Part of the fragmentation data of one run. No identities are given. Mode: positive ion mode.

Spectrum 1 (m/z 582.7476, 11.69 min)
[535.500,9]|[546.517,27]|[547.480,9]|[554.279,13]|[562.489,28]|[563.468,100]|[564.439,33]|[565.433,11]

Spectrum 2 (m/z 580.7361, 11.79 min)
[534.504,11]|[535.426,4]|[546.471,5]|[552.543,4]|[562.475,100]|[563.449,39]|[564.381,8]

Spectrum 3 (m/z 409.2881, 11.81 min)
[207.126,12]|[213.097,22]|[224.969,13]|[227.058,15]|[237.139,13]|[239.085,14]|[263.137,17]|[265.165,17]|[266.150,21]|[267.122,47]|[268.109,28]|[269.140,14]|[281.090,15]|[295.197,19]|[298.988,14]|[307.102,12]|[309.087,15]|[321.145,34]|[334.122,59]|[335.104,100]|[336.137,16]|[337.168,13]|[349.210,15]|[378.109,33]|[389.294,34]|[390.244,18]|[391.246,82]|[392.365,48]

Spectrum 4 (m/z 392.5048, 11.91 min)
[119.103,18]|[131.064,30]|[144.034,19]|[145.070,41]|[146.122,32]|[157.037,17]|[159.164,51]|[160.112,17]|[161.129,30]|[172.091,100]|[173.075,55]|[174.106,81]|[188.101,17]|[197.068,19]|[201.190,22]|[209.057,18]|[215.209,16]|[238.138,17]|[249.093,24]|[250.135,17]|[252.154,26]|[266.170,25]|[267.127,29]|[268.147,40]|[363.254,22]|[364.257,21]|[375.302,32]|[377.327,26]

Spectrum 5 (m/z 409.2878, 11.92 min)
[199.135,19]|[211.094,33]|[213.073,15]|[223.134,16]|[225.056,16]|[237.087,11]|[239.148,17]|[251.157,15]|[265.131,26]|[267.116,100]|[268.139,76]|[269.148,52]|[279.131,11]|[283.070,13]|[285.128,15]|[295.158,13]|[307.146,21]|[321.208,19]|[334.101,12]|[335.206,20]|[349.276,15]|[351.189,27]|[373.212,14]|[381.271,15]|[389.222,73]|[390.305,20]|[391.236,98]|[392.324,32]

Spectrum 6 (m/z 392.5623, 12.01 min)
[133.097,12]|[159.096,13]|[172.061,23]|[173.078,15]|[174.147,18]|[211.058,14]|[223.100,16]|[239.079,19]|[240.046,13]|[249.122,20]|[263.139,23]|[265.117,33]|[266.170,19]|[267.157,48]|[268.157,18]|[279.133,15]|[281.143,12]|[293.131,18]|[303.224,13]|[307.176,18]|[311.230,14]|[317.216,14]|[321.139,41]|[349.216,12]|[363.242,17]|[373.268,100]|[374.228,23]|[375.260,24]

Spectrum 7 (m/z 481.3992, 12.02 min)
[283.138,4]|[355.213,100]|[356.208,25]|[371.180,6]|[462.283,9]|[463.307,16]|[464.317,5]|[465.323,8]

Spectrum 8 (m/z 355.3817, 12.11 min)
[121.142,20]|[175.073,34]|[185.116,21]|[186.237,20]|[195.022,15]|[200.209,27]|[203.116,17]|[225.053,18]|[230.147,19]|[243.115,19]|[245.180,60]|[247.025,16]|[279.294,27]|[280.294,17]|[280.866,20]|[282.256,23]|[289.210,17]|[291.241,18]|[295.198,27]|[300.181,24]|[309.172,17]|[321.283,52]|[335.067,56]|[335.259,23]|[336.152,59]|[336.366,72]|[337.240,100]|[338.271,98]

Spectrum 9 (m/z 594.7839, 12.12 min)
[548.517,28]|[549.516,15]|[550.414,5]|[560.487,5]|[566.527,15]|[567.573,6]|[576.484,100]|[577.469,49]|[578.456,8]|[585.774,4]

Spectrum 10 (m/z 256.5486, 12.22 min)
[104.928,11]|[109.122,24]|[111.060,16]|[113.068,16]|[114.068,14]|[116.147,85]|[121.062,14]|[123.114,13]|[130.059,55]|[135.158,52]|[139.015,13]|[144.119,80]|[145.095,39]|[149.053,23]|[158.171,51]|[159.098,23]|[172.208,100]|[172.945,16]|[173.118,12]|[185.165,18]|[187.178,12]|[199.235,31]|[200.242,60]|[201.173,62]|[214.170,31]|[219.137,32]|[237.108,34]|[238.165,14]

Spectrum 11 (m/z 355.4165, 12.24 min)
[282.263,21]|[319.289,7]|[336.313,100]|[337.298,26]

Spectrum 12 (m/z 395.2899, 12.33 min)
[199.003,5]|[201.137,5]|[215.108,6]|[237.102,9]|[241.146,9]|[251.182,33]|[252.190,9]|[253.141,12]|[267.194,10]|[269.205,47]|[270.263,7]|[271.207,17]|[283.222,7]|[293.219,44]|[294.230,11]|[297.170,10]|[307.183,17]|[309.212,5]|[311.201,100]|[312.208,16]|[325.218,18]|[335.289,7]|[337.186,5]|[355.108,5]|[375.244,16]|[376.275,9]|[377.261,95]|[378.264,22]

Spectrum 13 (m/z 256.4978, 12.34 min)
[102.023,5]|[116.096,11]|[124.877,13]|[129.083,7]|[135.103,8]|[137.106,5]|[145.068,6]|[158.084,6]|[159.148,6]|[169.084,6]|[172.796,9]|[173.115,10]|[181.060,8]|[185.131,20]|[187.040,7]|[194.886,6]|[199.114,16]|[211.960,6]|[212.990,11]|[219.192,33]|[237.158,100]|[238.080,11]|[239.071,41]|[245.303,5]

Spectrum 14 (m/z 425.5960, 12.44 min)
[187.042,6]|[189.078,12]|[193.155,4]|[213.100,5]|[231.147,16]|[283.045,6]|[301.128,7]|[337.249,6]|[355.137,10]|[379.288,6]|[381.281,5]|[389.241,11]|[397.178,6]|[407.265,100]|[408.259,28]|[409.302,8]

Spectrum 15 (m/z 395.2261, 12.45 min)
[128.156,26]|[152.123,13]|[223.046,13]|[227.121,19]|[251.175,34]|[260.232,18]|[267.122,31]|[268.173,19]|[269.175,35]|[276.292,14]|[291.128,17]|[297.201,21]|[300.237,15]|[305.207,13]|[307.193,30]|[309.219,22]|[311.205,52]|[318.250,24]|[319.249,17]|[334.302,31]|[335.250,22]|[336.203,57]|[337.302,14]|[358.228,30]|[360.253,17]|[375.236,70]|[376.317,62]|[377.280,100]

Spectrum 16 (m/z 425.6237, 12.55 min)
[229.052,5]|[231.101,11]|[283.089,7]|[285.123,12]|[299.201,6]|[301.092,10]|[309.072,5]|[327.222,5]|[337.214,5]|[365.197,5]|[379.311,4]|[389.222,10]|[390.269,6]|[397.267,5]|[406.342,13]|[407.273,100]|[408.259,23]|[409.268,4]

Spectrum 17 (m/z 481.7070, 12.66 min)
[355.205,100]|[356.205,28]|[453.347,31]|[463.156,6]|[464.292,5]

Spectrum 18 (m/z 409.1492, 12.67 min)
[171.094,7]|[173.053,9]|[199.092,14]|[211.094,19]|[213.133,9]|[223.089,11]|[225.121,40]|[227.090,7]|[237.083,39]|[238.066,10]|[245.068,7]|[249.144,6]|[251.163,11]|[263.096,100]|[264.094,19]|[265.144,21]|[267.130,7]|[269.163,24]|[277.104,8]|[281.129,11]|[282.137,18]|[283.111,20]|[285.168,6]|[305.187,9]|[319.199,23]|[389.215,57]|[390.272,14]|[391.240,14]

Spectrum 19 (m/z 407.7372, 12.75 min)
[173.096,14]|[199.133,11]|[211.080,9]|[223.091,4]|[225.086,15]|[227.120,9]|[237.058,10]|[239.129,6]|[245.118,6]|[249.148,5]|[253.132,4]|[263.127,100]|[264.125,56]|[265.133,79]|[266.109,13]|[277.124,7]|[279.092,4]|[281.125,13]|[283.136,9]|[291.253,4]|[305.173,9]|[319.152,12]|[320.158,5]|[337.234,10]|[371.244,6]|[389.254,45]|[390.223,10]|[391.264,4]

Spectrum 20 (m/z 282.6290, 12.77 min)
[111.048,12]|[121.140,25]|[125.115,12]|[135.115,30]|[139.098,15]|[149.127,23]|[153.141,17]|[163.107,22]|[167.081,29]|[171.141,28]|[173.202,12]|[177.025,13]|[185.146,37]|[191.088,13]|[195.960,12]|[197.030,21]|[209.253,12]|[211.093,17]|[221.161,25]|[223.145,21]|[227.015,13]|[245.148,37]|[247.207,90]|[263.213,100]|[264.192,25]|[265.169,74]|[265.296,18]|[266.265,14]

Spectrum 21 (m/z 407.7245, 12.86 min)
[171.106,17]|[173.118,15]|[187.137,12]|[211.119,17]|[213.060,11]|[225.114,15]|[227.125,13]|[229.107,19]|[237.086,20]|[239.175,10]|[249.126,10]|[263.091,100]|[264.103,54]|[265.116,76]|[266.153,20]|[277.187,10]|[281.132,14]|[282.076,13]|[283.148,24]|[284.118,15]|[305.170,11]|[319.168,14]|[337.198,11]|[349.255,9]|[371.233,10]|[389.215,43]|[390.285,53]|[391.286,36]

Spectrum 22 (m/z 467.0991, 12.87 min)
[283.078,5]|[327.143,4]|[407.209,6]|[447.292,100]|[448.260,30]|[449.247,15]|[450.330,6]

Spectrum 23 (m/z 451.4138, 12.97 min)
[156.959,18]|[184.077,12]|[271.058,14]|[298.022,15]|[312.358,53]|[313.276,12]|[339.175,13]|[370.256,14]|[375.153,15]|[377.295,14]|[378.216,13]|[380.301,16]|[389.166,17]|[391.437,13]|[393.328,24]|[405.274,13]|[406.135,23]|[407.347,23]|[408.436,12]|[413.400,18]|[416.491,14]|[421.224,15]|[431.305,17]|[432.351,46]|[432.777,13]|[433.263,100]|[434.249,35]|[435.256,20]

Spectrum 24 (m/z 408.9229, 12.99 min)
[173.133,27]|[201.105,18]|[213.117,25]|[221.186,36]|[229.223,42]|[243.143,50]|[249.092,20]|[250.139,45]|[257.153,38]|[263.104,30]|[264.165,18]|[265.128,50]|[266.117,44]|[281.119,24]|[282.194,18]|[283.121,56]|[285.163,23]|[295.080,18]|[319.186,26]|[323.181,21]|[337.237,18]|[351.259,31]|[362.301,33]|[363.285,26]|[379.346,22]|[389.262,100]|[390.233,45]|[391.241,72]

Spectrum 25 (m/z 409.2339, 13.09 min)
[173.091,10]|[187.100,10]|[199.107,11]|[223.077,34]|[224.118,11]|[225.135,27]|[227.110,12]|[237.068,8]|[239.131,12]|[249.144,16]|[251.222,10]|[265.126,22]|[266.189,10]|[267.111,27]|[268.214,8]|[283.088,12]|[284.144,61]|[285.173,27]|[307.194,18]|[308.155,8]|[321.187,16]|[365.277,41]|[366.205,11]|[373.263,13]|[389.255,31]|[390.289,17]|[391.282,100]|[392.231,23]

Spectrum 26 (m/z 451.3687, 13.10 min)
[172.088,5]|[239.123,6]|[293.091,8]|[301.053,4]|[310.347,29]|[312.376,100]|[313.365,12]|[321.119,5]|[328.174,5]|[335.172,6]|[337.089,6]|[351.152,5]|[367.209,5]|[381.351,8]|[391.304,6]|[405.154,6]|[406.292,16]|[408.215,8]|[418.355,5]|[419.303,6]|[420.204,5]|[431.266,20]|[432.270,15]|[433.389,19]|[434.338,12]|[435.236,15]

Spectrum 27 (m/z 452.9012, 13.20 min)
[184.210,7]|[312.340,100]

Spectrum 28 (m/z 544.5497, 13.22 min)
[185.145,15]|[207.023,7]|[215.147,7]|[281.234,9]|[293.189,10]|[295.225,29]|[297.162,9]|[318.147,7]|[323.195,13]|[347.202,7]|[361.102,10]|[365.158,9]|[393.180,10]|[410.286,7]|[420.289,19]|[434.147,98]|[435.152,42]|[436.134,31]|[455.256,6]|[498.213,6]|[508.234,18]|[509.185,17]|[523.377,8]|[525.422,15]|[526.200,100]|[527.273,33]|[528.186,11]|[535.243,7]

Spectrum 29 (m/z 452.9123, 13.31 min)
[172.173,7]|[184.191,7]|[310.364,12]|[312.369,100]|[391.254,7]

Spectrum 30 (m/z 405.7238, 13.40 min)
[171.104,17]|[173.118,23]|[195.121,20]|[197.128,20]|[199.094,18]|[223.087,27]|[225.077,39]|[227.110,20]|[235.127,21]|[237.141,61]|[251.081,22]|[253.121,15]|[255.111,39]|[263.101,100]|[264.097,19]|[265.158,23]|[268.112,24]|[277.102,51]|[279.126,49]|[280.079,48]|[281.095,69]|[282.063,17]|[283.152,51]|[303.113,18]|[347.197,16]|[363.204,16]|[365.258,48]|[387.162,23]

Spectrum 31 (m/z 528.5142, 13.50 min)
[149.135,5]|[173.132,5]|[175.095,7]|[177.095,5]|[197.112,8]|[215.044,9]|[281.209,9]|[282.239,5]|[295.272,5]|[296.026,7]|[297.193,14]|[323.248,61]|[324.199,14]|[392.189,14]|[393.261,6]|[394.101,14]|[406.209,13]|[418.175,100]|[419.116,23]|[420.168,39]|[421.287,10]|[454.171,10]|[483.298,9]|[491.368,6]|[492.188,4]|[509.372,6]|[510.260,20]|[512.373,8]

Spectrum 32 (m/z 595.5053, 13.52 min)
[315.053,100]|[316.012,9]|[317.084,4]|[324.304,9]|[414.053,7]|[464.348,5]|[481.743,4]|[484.350,5]|[535.480,5]|[536.234,5]|[547.365,4]|[548.396,9]|[550.389,8]|[558.446,8]|[559.289,6]|[561.427,7]|[576.403,51]|[576.748,6]|[577.376,38]|[578.417,22]|[578.630,8]|[579.394,15]

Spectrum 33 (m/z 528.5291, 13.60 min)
[281.175,23]|[282.244,15]|[283.309,80]|[284.333,20]|[287.147,14]|[297.235,21]|[304.268,13]|[323.229,66]|[324.201,14]|[392.091,23]|[393.324,17]|[418.164,100]|[419.157,39]|[420.177,52]|[421.204,26]|[439.287,14]|[469.265,21]|[481.306,15]|[483.355,96]|[484.267,17]|[485.404,15]|[492.364,17]|[493.352,23]|[501.241,14]|[509.274,45]|[510.415,85]|[511.313,65]|[518.320,16]

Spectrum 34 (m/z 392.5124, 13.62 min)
[130.090,24]|[131.104,34]|[132.080,23]|[149.113,33]|[172.096,41]|[173.089,31]|[174.189,25]|[201.223,48]|[211.102,24]|[215.167,31]|[227.157,34]|[237.061,30]|[249.179,35]|[251.131,46]|[265.086,65]|[266.175,51]|[267.171,100]|[268.176,75]|[280.182,23]|[285.254,28]|[291.163,24]|[305.186,30]|[321.328,24]|[333.101,26]|[348.356,31]|[373.278,71]|[374.209,26]|[375.261,69]

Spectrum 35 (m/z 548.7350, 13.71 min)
[280.259,11]|[292.277,6]|[294.260,100]|[295.294,24]|[298.263,24]|[530.394,15]|[531.481,7]

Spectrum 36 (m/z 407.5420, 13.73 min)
[171.098,10]|[173.066,18]|[187.149,11]|[199.106,26]|[201.159,9]|[203.144,14]|[211.084,9]|[213.156,9]|[225.053,24]|[229.202,13]|[239.075,19]|[247.119,18]|[253.129,7]|[263.147,16]|[265.133,19]|[267.091,9]|[281.151,17]|[301.192,9]|[305.143,16]|[319.179,23]|[320.210,10]|[323.116,8]|[337.169,14]|[371.262,44]|[372.214,12]|[389.252,100]|[390.250,26]|[391.233,8]

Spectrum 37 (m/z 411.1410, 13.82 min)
[147.045,11]|[173.075,13]|[191.096,9]|[199.089,8]|[227.163,11]|[229.081,11]|[241.173,15]|[249.113,10]|[251.211,9]|[265.145,10]|[267.157,13]|[269.182,37]|[285.160,33]|[286.135,8]|[287.162,11]|[307.233,16]|[309.143,8]|[321.226,14]|[325.228,11]|[341.225,12]|[353.268,100]|[354.210,19]|[365.242,12]|[373.247,12]|[391.240,73]|[392.276,19]|[393.277,29]|[394.326,9]

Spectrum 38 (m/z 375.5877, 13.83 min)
[154.976,6]|[157.106,12]|[159.055,5]|[181.045,5]|[183.231,5]|[183.981,5]|[192.977,7]|[195.090,9]|[207.089,6]|[209.117,10]|[221.071,12]|[222.109,5]|[223.134,25]|[235.130,10]|[236.104,6]|[237.104,6]|[249.120,100]|[250.120,33]|[251.156,76]|[252.153,19]|[266.170,6]|[267.201,5]|[277.134,27]|[291.099,13]|[292.216,5]|[299.252,11]|[305.204,9]|[347.142,5]

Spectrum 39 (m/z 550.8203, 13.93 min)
[282.265,8]|[294.258,100]|[295.275,19]|[300.239,15]|[532.474,8]

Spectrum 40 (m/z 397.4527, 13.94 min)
[137.090,26]|[159.147,17]|[160.990,15]|[188.115,12]|[217.147,13]|[227.100,19]|[227.928,12]|[237.068,19]|[241.126,20]|[242.741,27]|[251.176,25]|[255.045,29]|[261.147,15]|[269.286,38]|[271.062,23]|[293.221,13]|[297.169,53]|[298.211,30]|[307.191,17]|[311.217,100]|[312.201,24]|[313.319,27]|[335.227,26]|[337.210,22]|[352.209,15]|[353.117,18]|[377.335,77]|[378.267,24]

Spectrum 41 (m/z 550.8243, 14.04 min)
[282.220,8]|[294.234,100]|[295.277,24]|[296.299,46]|[297.283,8]|[298.186,6]|[300.186,22]|[417.272,5]|[418.283,5]|[531.435,10]|[532.445,18]|[533.355,10]|[534.396,15]

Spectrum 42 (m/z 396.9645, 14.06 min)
[227.083,6]|[237.159,7]|[241.119,9]|[251.146,20]|[252.157,6]|[253.147,7]|[269.186,36]|[270.224,12]|[271.189,12]|[283.235,5]|[293.195,27]|[294.185,9]|[297.241,8]|[307.201,20]|[308.225,4]|[311.201,100]|[312.167,24]|[325.222,19]|[335.180,6]|[337.241,5]|[377.271,79]|[378.317,29]

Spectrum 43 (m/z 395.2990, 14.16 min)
[185.085,10]|[209.074,7]|[213.095,9]|[227.112,8]|[237.185,7]|[241.111,11]|[251.139,34]|[253.212,26]|[267.097,14]|[268.177,15]|[269.208,46]|[271.151,18]|[281.153,10]|[283.142,8]|[293.194,54]|[294.204,13]|[307.182,27]|[308.295,7]|[311.186,100]|[312.184,11]|[325.256,16]|[335.161,13]|[337.267,7]|[349.305,10]|[375.275,40]|[376.289,15]|[377.248,83]|[378.272,21]

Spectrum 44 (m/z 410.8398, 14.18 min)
[133.110,7]|[189.070,17]|[203.162,5]|[217.104,7]|[229.132,9]|[243.113,5]|[257.161,5]|[267.152,7]|[269.136,8]|[283.153,20]|[284.153,7]|[285.129,100]|[286.140,23]|[287.130,5]|[297.203,6]|[307.196,4]|[321.170,8]|[325.201,4]|[339.158,29]|[340.178,9]|[391.266,12]|[393.328,8]

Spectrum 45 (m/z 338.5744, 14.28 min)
[106.103,9]|[134.103,100]|[135.055,16]|[226.104,4]|[257.147,4]|[266.124,17]|[267.151,76]|[268.159,10]|[281.113,4]|[282.195,10]

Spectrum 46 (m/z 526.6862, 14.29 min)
[270.267,100]|[271.266,22]|[282.221,10]|[283.261,5]|[300.261,21]|[508.460,8]|[509.536,5]

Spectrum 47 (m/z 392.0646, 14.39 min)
[113.059,8]|[149.011,100]|[149.981,11]|[166.977,20]|[260.303,8]|[279.033,36]|[280.034,6]

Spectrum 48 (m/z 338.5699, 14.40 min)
[106.116,17]|[121.076,14]|[133.086,12]|[134.087,100]|[135.025,24]|[169.053,20]|[177.025,10]|[185.238,9]|[194.019,13]|[210.049,10]|[215.116,11]|[224.940,16]|[233.210,15]|[234.928,14]|[246.147,9]|[253.104,15]|[265.053,10]|[266.203,68]|[267.121,83]|[268.105,17]|[278.156,13]|[280.014,12]|[280.198,13]|[281.145,25]|[282.201,14]|[288.973,26]|[303.169,10]|[320.968,11]

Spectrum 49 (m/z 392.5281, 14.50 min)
[148.998,100]|[149.965,8]|[166.988,34]|[199.091,8]|[213.135,5]|[223.065,6]|[225.153,5]|[249.125,6]|[251.204,5]|[260.071,8]|[260.812,5]|[261.055,5]|[265.163,8]|[267.124,16]|[268.120,88]|[269.159,15]|[277.175,7]|[278.263,5]|[279.026,50]|[281.075,21]|[289.150,6]|[324.278,4]|[333.286,4]|[334.262,4]|[335.212,4]|[365.356,5]|[373.207,5]|[375.284,9]

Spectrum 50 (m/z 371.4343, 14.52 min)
[111.021,13]|[129.015,100]|[145.053,5]|[147.035,36]|[156.959,5]|[163.147,10]|[180.952,12]|[184.208,10]|[196.959,7]|[240.182,6]|[241.127,29]|[246.120,12]|[247.147,7]|[256.023,7]|[259.087,77]|[268.155,21]|[269.197,13]|[284.272,12]|[289.148,11]|[301.190,11]|[314.306,19]|[326.240,8]|[334.115,7]|[335.178,16]|[352.393,11]|[353.243,48]|[354.265,12]|[354.804,6]

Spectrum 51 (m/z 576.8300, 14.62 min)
[223.264,4]|[241.168,5]|[264.253,14]|[276.202,7]|[280.258,65]|[281.200,23]|[282.267,16]|[291.290,9]|[295.132,7]|[296.223,5]|[298.239,8]|[310.252,20]|[322.252,53]|[323.296,5]|[326.239,76]|[327.258,11]|[514.579,5]|[515.327,4]|[529.322,6]|[530.451,13]|[531.414,5]|[532.455,5]|[550.470,6]|[557.421,10]|[558.399,17]|[559.325,6]|[560.479,100]|[567.772,4]

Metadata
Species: Fungi
MS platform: amaZon X
Study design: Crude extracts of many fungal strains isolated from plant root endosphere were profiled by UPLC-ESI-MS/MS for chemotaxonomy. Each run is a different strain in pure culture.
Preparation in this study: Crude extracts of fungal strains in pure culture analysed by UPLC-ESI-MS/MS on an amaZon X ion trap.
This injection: material: crude extract of pure fungal culture; setting: root endosphere isolate; method: UPLC-ESI-MS/MS, amaZon X
Title: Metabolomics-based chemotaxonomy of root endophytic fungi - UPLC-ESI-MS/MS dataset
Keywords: Endophytes, Fungi
Repository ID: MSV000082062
